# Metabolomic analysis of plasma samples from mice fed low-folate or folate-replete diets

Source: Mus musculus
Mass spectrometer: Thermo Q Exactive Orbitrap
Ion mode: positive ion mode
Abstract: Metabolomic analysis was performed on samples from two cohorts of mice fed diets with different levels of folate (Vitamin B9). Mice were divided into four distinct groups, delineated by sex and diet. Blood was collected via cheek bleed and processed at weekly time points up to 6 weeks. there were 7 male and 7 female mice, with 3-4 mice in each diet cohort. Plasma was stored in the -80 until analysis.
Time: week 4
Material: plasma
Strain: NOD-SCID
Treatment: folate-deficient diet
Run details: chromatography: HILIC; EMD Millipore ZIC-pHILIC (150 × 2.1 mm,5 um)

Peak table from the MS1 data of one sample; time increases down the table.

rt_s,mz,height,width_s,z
774,235.080,2.7e5,49,-
774,372.216,1.2e5,13,-
774,111.055,1.1e5,46,-
774,251.054,9.2e4,28,-
774,910.195,8.8e4,8,-
774,139.018,8.2e4,289,-
774,218.936,7.9e4,40,-
774,161.096,7.6e4,7,-
775,755.554,1.9e5,17,-
776,236.073,1.8e5,46,-
776,445.164,1.3e5,39,-
776,164.067,1.0e5,288,-
776,206.140,7.1e4,25,-
778,776.595,1.4e5,10,-
778,803.287,1.1e5,13,-
778,156.138,8.4e4,26,-
778,203.223,7.3e4,27,-
779,252.049,9.2e4,23,-
779,803.228,8.5e4,13,-
779,251.000,6.6e4,16,-
780,212.033,9.9e4,46,-
780,195.123,7.7e4,15,-
780,110.071,6.4e4,11,-
780,231.124,6.1e4,21,-
781,274.932,9.6e4,22,-
784,144.927,1.7e5,63,-
784,396.915,1.7e5,62,-
784,193.095,1.1e5,36,-
784,173.137,7.7e4,18,-
784,244.933,5.7e4,29,-
784,140.959,5.5e4,31,-
785,178.123,5.3e4,21,-
785,126.066,4.9e4,9,-
786,374.903,5.9e4,32,-
787,304.899,1.2e5,61,-
787,278.903,9.1e4,44,-
787,213.160,5.2e4,94,-
788,814.686,7.4e4,22,-
788,125.107,6.4e4,17,-
788,166.975,4.8e4,25,-
790,135.107,5.4e4,31,-
790,275.091,5.1e4,27,-
791,382.876,1.4e5,57,-
791,154.086,5.2e4,13,-
791,137.096,4.9e4,12,-
792,391.960,1.4e5,63,-
792,151.097,4.4e4,22,-
793,186.944,6.2e4,31,-
796,910.328,6.1e4,10,-
796,122.006,4.4e4,26,-
799,90.063,4.5e4,48,-
799,100.024,4.2e4,21,-
802,141.051,7.7e4,44,-
803,366.210,4.4e4,21,-
806,195.123,5.2e4,20,-
808,135.097,4.3e4,16,-
813,102.091,4.9e4,64,-
813,97.040,4.5e4,55,-
814,251.135,6.1e4,20,-
814,975.209,6.0e4,11,-
814,980.320,5.8e4,10,-
814,147.106,4.8e4,18,-
817,101.107,4.9e4,17,-
818,129.102,3.5e5,21,-
818,192.080,7.1e4,17,-
818,315.187,6.4e4,16,-
818,147.118,5.7e4,15,-
819,363.046,7.8e4,27,-
819,226.086,7.2e4,22,-
819,135.107,4.5e4,36,-
819,116.115,4.3e4,13,-
820,177.109,7.2e4,17,-
820,90.095,6.1e4,17,-
820,225.052,6.1e4,28,-
820,273.068,4.4e4,16,-
822,210.109,8.8e4,27,-
822,207.051,6.6e4,24,-
822,402.164,5.5e4,24,-
822,331.165,4.3e4,13,-
823,359.164,1.1e5,15,-
823,267.113,4.9e4,21,-
823,130.090,4.4e4,15,-
824,231.069,1.4e5,29,-
824,209.075,1.1e5,24,-
824,148.110,7.8e4,22,-
824,154.124,6.3e4,21,-
824,337.169,5.8e4,13,-
825,199.091,6.1e4,23,-
825,249.067,5.1e4,29,-
825,171.100,4.3e4,47,-
826,358.200,1.1e5,28,-
830,193.095,4.4e4,20,-
831,617.178,4.2e4,18,-
833,915.654,1.1e5,7,-
834,135.107,4.6e4,9,-
835,853.493,2.5e5,15,-
835,166.975,5.2e4,15,-
836,758.829,1.9e5,6,-
836,975.207,1.7e5,12,-
836,803.407,1.5e5,33,-
836,910.595,1.2e5,15,-
836,803.112,1.0e5,11,-
836,807.935,6.1e4,9,-
836,975.709,5.9e4,7,-
836,186.944,4.5e4,21,-
837,910.395,2.4e5,9,-
837,853.618,1.9e5,17,-
837,910.462,1.8e5,9,-
837,853.243,1.8e5,13,-
837,853.183,1.4e5,9,2
837,803.466,1.4e5,18,-
837,758.717,1.1e5,21,-
837,860.114,5.8e4,5,-
839,910.261,3.6e5,9,-
839,803.348,2.6e5,6,-
839,853.430,2.1e5,21,-
839,975.350,1.7e5,15,-
839,853.368,1.6e5,24,-
839,803.583,1.1e5,11,-
839,974.992,9.7e4,11,2
839,858.490,7.1e4,10,-
839,758.773,5.3e4,5,-
839,918.461,5.2e4,9,-
839,130.159,5.2e4,26,-
839,212.177,4.8e4,22,-
840,910.328,2.4e5,11,-
840,803.290,2.4e5,10,-
840,910.194,2.3e5,15,-
840,853.307,1.8e5,24,-
840,212.085,1.2e5,32,-
840,980.920,1.1e5,7,-
840,975.563,9.0e4,12,-
840,853.807,7.7e4,23,-
840,976.920,6.8e4,11,-
840,140.959,5.3e4,13,-
840,74.068,5.2e4,126,-
840,220.182,4.9e4,81,-
840,211.169,4.8e4,22,-
840,145.986,4.7e4,24,-
840,100.024,4.4e4,31,-
841,910.663,1.1e5,15,-
841,758.661,9.4e4,11,-
841,918.326,6.9e4,13,-
841,215.094,5.3e4,21,-
841,918.262,5.1e4,10,-
842,803.231,2.3e5,18,-
842,853.557,2.0e5,19,-
842,853.745,1.6e5,11,-
842,983.997,1.0e5,10,-
842,758.940,1.0e5,9,-
842,915.790,8.8e4,22,-
845,975.278,1.9e5,22,-
845,910.059,1.8e5,10,-
846,175.109,9.4e4,27,-
846,251.047,7.0e4,109,-
846,142.086,4.8e4,30,-
847,386.206,2.0e5,19,-
847,975.136,1.4e5,23,-
847,803.525,1.2e5,23,-
847,858.428,1.0e5,8,-
847,175.129,1.0e5,18,-
847,253.096,6.0e4,21,-
847,135.107,4.6e4,11,-
847,237.081,4.3e4,11,-
848,130.098,4.3e5,22,-
848,116.071,2.3e5,28,-
848,70.065,1.5e5,10,-
848,910.527,1.3e5,21,-
848,975.064,9.8e4,33,-
848,157.108,8.6e4,18,-
850,184.124,3.4e5,21,-
850,219.083,3.1e5,18,-
850,860.994,8.7e4,13,-
850,259.075,5.1e4,15,-
850,371.315,4.8e4,61,-
851,213.075,5.8e4,8,-
852,175.106,7.2e4,17,-
852,229.091,6.5e4,13,-
852,185.118,5.8e4,18,-
852,235.057,5.5e4,10,-
852,758.772,5.4e4,8,-
852,904.587,5.0e4,8,-
853,70.065,1.4e5,12,-
853,175.058,1.2e5,21,-
853,207.109,1.2e5,16,-
853,179.090,8.9e4,18,-
853,238.115,8.2e4,19,-
853,452.321,6.0e4,37,-
853,115.075,4.4e4,50,-
854,184.130,9.3e4,19,-
854,138.105,8.1e4,19,-
854,175.132,4.9e4,15,-
854,137.106,4.3e4,27,-
854,118.094,4.2e4,26,-
856,167.104,7.7e4,19,-
858,135.107,4.7e4,7,-
859,910.063,4.7e4,11,-
859,212.177,4.4e4,9,-
861,308.091,4.4e4,22,-
863,975.280,9.7e4,23,-
